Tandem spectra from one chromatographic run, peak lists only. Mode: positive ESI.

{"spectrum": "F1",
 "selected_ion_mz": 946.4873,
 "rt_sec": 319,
 "productMz": [503.1832, 503.2013, 531.2146, 549.2385, 603.5428, 723.5590, 725.5067, 725.5382, 859.4538, 946.4850],
 "height": [2, 2, 67, 1, 2, 1, 1, 3, 19, 100]}

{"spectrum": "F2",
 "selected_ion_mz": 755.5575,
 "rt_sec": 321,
 "productMz": [184.0750, 185.0780, 195.0358, 237.0817, 446.4092, 519.4889, 545.4968, 561.4868, 561.5065, 561.5333, 696.4796],
 "height": [6, 1, 10, 36, 2, 100, 2, 7, 8, 9, 1]}

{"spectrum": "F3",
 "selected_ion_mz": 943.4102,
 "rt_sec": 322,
 "productMz": [59.0631, 59.0779, 313.2762, 367.2775, 531.4768, 599.4951, 599.5684, 740.6216, 883.5306, 943.4089],
 "height": [3, 1, 9, 2, 3, 58, 1, 2, 3, 100]}

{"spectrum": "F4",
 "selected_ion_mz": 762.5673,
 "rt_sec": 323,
 "productMz": [184.0702, 519.4640, 519.4812, 519.4944, 535.4990, 577.5120, 621.4903, 621.5021, 702.2418, 704.3827, 704.5182, 704.5775, 727.1291, 736.5001, 762.5754],
 "height": [16, 2, 3, 4, 2, 6, 2, 2, 3, 2, 100, 2, 3, 4, 42]}

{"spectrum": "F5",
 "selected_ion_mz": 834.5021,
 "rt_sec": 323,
 "productMz": [649.5139, 693.4829, 834.5065],
 "height": [26, 81, 100]}

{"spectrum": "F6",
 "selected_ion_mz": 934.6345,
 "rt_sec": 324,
 "productMz": [371.0573, 503.2019, 527.2974, 545.4958, 545.5113, 546.5004, 581.2377, 583.3586, 599.4877, 599.5093, 674.4905, 721.1825, 723.5351, 740.4984, 740.5272, 740.5598, 740.6039, 749.4293, 749.5370, 749.5800, 872.4420, 872.4941, 874.4406, 874.4942, 876.5232, 876.5649, 917.6355, 934.6439],
 "height": [6, 4, 16, 8, 6, 58, 8, 18, 17, 6, 9, 4, 61, 7, 5, 7, 5, 19, 51, 7, 22, 7, 12, 12, 11, 22, 8, 100]}

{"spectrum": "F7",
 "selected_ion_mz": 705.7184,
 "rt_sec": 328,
 "productMz": [124.9984, 184.0730, 185.0763, 268.2646, 331.3329, 340.3572, 349.3463, 366.3730, 543.4835, 703.2628, 705.7214],
 "height": [3, 100, 17, 2, 4, 76, 13, 76, 19, 3, 53]}

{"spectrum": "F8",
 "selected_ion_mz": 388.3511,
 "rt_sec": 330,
 "productMz": [71.0897, 101.0599, 111.0434, 129.0559, 194.0599, 195.0313, 241.1819, 259.1841, 267.2663, 284.2935, 328.0844, 371.2335, 371.3161, 371.3487, 388.3561],
 "height": [3, 3, 2, 12, 1, 1, 7, 5, 6, 15, 6, 14, 18, 7, 100]}

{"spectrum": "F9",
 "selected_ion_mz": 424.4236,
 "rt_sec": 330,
 "productMz": [59.0629, 89.0604, 133.0858, 135.1255, 149.0240, 177.1088, 195.0378, 239.1490, 407.3345, 407.3620, 407.3862, 424.4226],
 "height": [100, 3, 3, 2, 6, 3, 4, 23, 18, 1, 3, 60]}

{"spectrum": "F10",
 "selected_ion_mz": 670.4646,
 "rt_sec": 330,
 "productMz": [105.0669, 119.0856, 267.2711, 367.2534, 385.2894, 413.3235, 515.3727, 519.3575, 531.3728, 531.6771, 533.3373, 533.3800, 533.5988, 635.4241, 653.4352, 653.5259, 670.4624],
 "height": [1, 16, 2, 1, 3, 12, 13, 6, 3, 1, 2, 13, 1, 1, 100, 2, 49]}

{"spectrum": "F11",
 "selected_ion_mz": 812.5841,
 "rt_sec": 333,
 "productMz": [81.0737, 184.0727, 339.2907, 340.2998, 341.2945, 374.2736, 623.4965, 625.5098, 626.5220, 627.5242, 671.4858, 671.5090, 729.5280, 730.5233, 754.4888, 754.5364, 812.5834],
 "height": [1, 8, 4, 2, 2, 2, 10, 11, 13, 100, 3, 4, 2, 2, 3, 42, 6]}

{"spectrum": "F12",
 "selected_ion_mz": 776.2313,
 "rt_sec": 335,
 "productMz": [73.0466, 147.0658, 207.0334, 223.0650, 225.0397, 225.0466, 266.9991, 268.9772, 281.0512, 285.0000, 285.0172, 297.0840, 299.0566, 326.9596, 341.0139, 355.0710, 359.0310, 371.1013, 389.1050, 389.1148, 415.0519, 429.0899, 445.1157, 503.1103, 519.1359, 725.1534, 741.1954, 776.2262],
 "height": [1, 1, 1, 6, 1, 1, 5, 2, 14, 2, 2, 7, 5, 1, 13, 48, 4, 42, 1, 2, 1, 25, 18, 12, 4, 2, 16, 100]}

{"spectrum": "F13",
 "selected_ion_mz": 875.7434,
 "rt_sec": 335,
 "productMz": [184.0751, 265.2713, 854.5667, 855.5651, 855.5890],
 "height": [54, 7, 100, 38, 13]}

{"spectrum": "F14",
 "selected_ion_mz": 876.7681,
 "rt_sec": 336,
 "productMz": [184.0780, 313.2726, 577.5124, 597.5585, 599.5001, 817.4693, 859.5176, 859.6000],
 "height": [5, 5, 2, 5, 100, 4, 17, 3]}

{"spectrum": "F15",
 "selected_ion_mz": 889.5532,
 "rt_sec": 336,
 "productMz": [184.0732, 550.3279, 717.4813, 841.4752, 878.5654, 879.5714, 880.5809, 881.5764, 882.5729, 889.5615],
 "height": [12, 2, 15, 13, 100, 10, 12, 8, 5, 8]}

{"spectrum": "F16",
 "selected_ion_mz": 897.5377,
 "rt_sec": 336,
 "productMz": [184.0743, 185.0781, 550.3271, 569.3234, 637.5134, 695.4888, 695.5157, 724.5128, 724.5555, 725.5464, 733.4196, 857.4261, 857.4510, 878.5635, 879.5713, 880.5659, 881.5748, 882.6030, 893.0529, 897.5395],
 "height": [7, 1, 28, 1, 1, 2, 2, 1, 1, 1, 5, 2, 2, 17, 31, 36, 15, 4, 1, 100]}

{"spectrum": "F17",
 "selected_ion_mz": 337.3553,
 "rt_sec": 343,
 "productMz": [59.0616, 59.0721, 143.1208, 174.9149, 201.0448, 216.9476, 256.9734, 277.0260, 279.0943, 337.3551],
 "height": [14, 10, 7, 4, 12, 33, 5, 12, 55, 100]}

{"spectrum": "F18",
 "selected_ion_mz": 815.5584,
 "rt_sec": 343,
 "productMz": [184.0732, 287.2404, 339.2825, 340.2990, 599.4882, 626.4758, 626.5195, 626.5427, 626.5729, 629.5510, 630.5466, 631.4664, 632.4855, 672.4924, 674.5092, 755.1387, 756.5408, 756.5659, 757.5532, 798.4839, 798.5356],
 "height": [10, 1, 2, 3, 2, 1, 24, 5, 1, 1, 6, 2, 4, 2, 8, 2, 8, 1, 100, 2, 9]}

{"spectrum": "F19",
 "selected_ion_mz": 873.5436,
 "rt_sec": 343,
 "productMz": [131.0865, 145.1002, 184.0722, 185.0750, 185.1376, 201.1575, 203.1791, 269.2267, 327.2858, 354.2766, 361.2685, 385.2763, 569.3102, 613.5133, 693.2609, 695.4982, 696.1736, 697.2073, 700.5466, 712.3777],
 "height": [2, 3, 47, 7, 3, 3, 2, 3, 9, 11, 2, 11, 2, 100, 2, 93, 2, 3, 3, 3]}

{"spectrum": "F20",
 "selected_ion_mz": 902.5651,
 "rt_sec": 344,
 "productMz": [341.3003, 613.5120, 625.5176, 649.2122, 689.2294, 719.4991, 767.2744, 767.3013, 807.3188, 807.3497, 843.4570, 843.4906, 885.3643, 885.5424, 902.5626],
 "height": [4, 5, 71, 3, 1, 15, 2, 2, 6, 2, 2, 8, 62, 15, 100]}

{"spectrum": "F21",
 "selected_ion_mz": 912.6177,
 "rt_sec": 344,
 "productMz": [184.0727, 718.5883, 726.5491, 727.5545, 854.5656],
 "height": [9, 1, 3, 15, 100]}

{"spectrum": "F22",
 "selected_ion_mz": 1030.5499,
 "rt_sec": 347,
 "productMz": [195.0342, 385.2660, 695.4996, 751.5712, 836.5172, 972.3740, 1030.5430],
 "height": [3, 1, 83, 2, 100, 13, 53]}

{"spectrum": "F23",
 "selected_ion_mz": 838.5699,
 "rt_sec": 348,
 "productMz": [184.0738, 695.4963, 696.5027, 697.5078, 780.5508],
 "height": [12, 7, 15, 94, 100]}

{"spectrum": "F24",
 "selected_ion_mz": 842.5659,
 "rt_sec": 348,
 "productMz": [59.0626, 184.0693, 184.0899, 354.2721, 626.5163, 695.5065, 696.4965, 697.5070, 697.5325, 701.5103, 780.5507, 783.5527, 784.5718, 799.4677, 799.5168, 842.5757],
 "height": [5, 2, 1, 1, 1, 4, 5, 2, 3, 8, 5, 5, 13, 2, 1, 100]}

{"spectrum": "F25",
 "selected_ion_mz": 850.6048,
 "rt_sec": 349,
 "productMz": [184.0740, 695.4880, 792.5483, 850.5980],
 "height": [14, 15, 100, 42]}

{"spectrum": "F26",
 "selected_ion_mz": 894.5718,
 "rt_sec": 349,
 "productMz": [184.0755, 695.5029, 726.5560, 836.5181, 894.5745],
 "height": [1, 100, 2, 84, 89]}

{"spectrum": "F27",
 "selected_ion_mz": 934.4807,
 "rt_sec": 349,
 "productMz": [195.0352, 367.2024, 371.0620, 372.0532, 389.0604, 390.0661, 472.4101, 503.1893, 545.5037, 546.2212, 546.5067, 546.7311, 645.4218, 739.5270, 739.5534, 740.5317, 830.5347, 831.4261, 852.5638, 874.4648],
 "height": [5, 5, 7, 1, 7, 2, 3, 36, 34, 9, 100, 1, 1, 5, 2, 39, 1, 7, 2, 82]}

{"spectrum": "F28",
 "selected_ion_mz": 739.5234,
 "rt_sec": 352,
 "productMz": [311.2585, 312.2610, 472.4152, 545.5024, 597.4866, 598.4896],
 "height": [5, 4, 3, 100, 9, 86]}

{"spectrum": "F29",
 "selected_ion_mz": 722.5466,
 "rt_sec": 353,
 "productMz": [86.0957, 133.1076, 184.0737, 185.0762, 203.1212, 362.2840, 387.2815, 462.7868, 502.4969, 520.5002, 520.5167, 528.4943, 560.5355, 581.4910, 639.2216, 682.4501, 693.0042, 722.5464],
 "height": [1, 1, 8, 1, 1, 1, 1, 2, 7, 5, 2, 4, 1, 2, 2, 7, 13, 100]}

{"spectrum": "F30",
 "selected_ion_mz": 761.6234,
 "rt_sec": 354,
 "productMz": [184.0730, 685.5511, 703.5705, 761.6201],
 "height": [26, 1, 100, 12]}

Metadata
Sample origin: Mus musculus
Health: control
Genotype: db/m control
Method: positive ion mode
Material: Retina
Title: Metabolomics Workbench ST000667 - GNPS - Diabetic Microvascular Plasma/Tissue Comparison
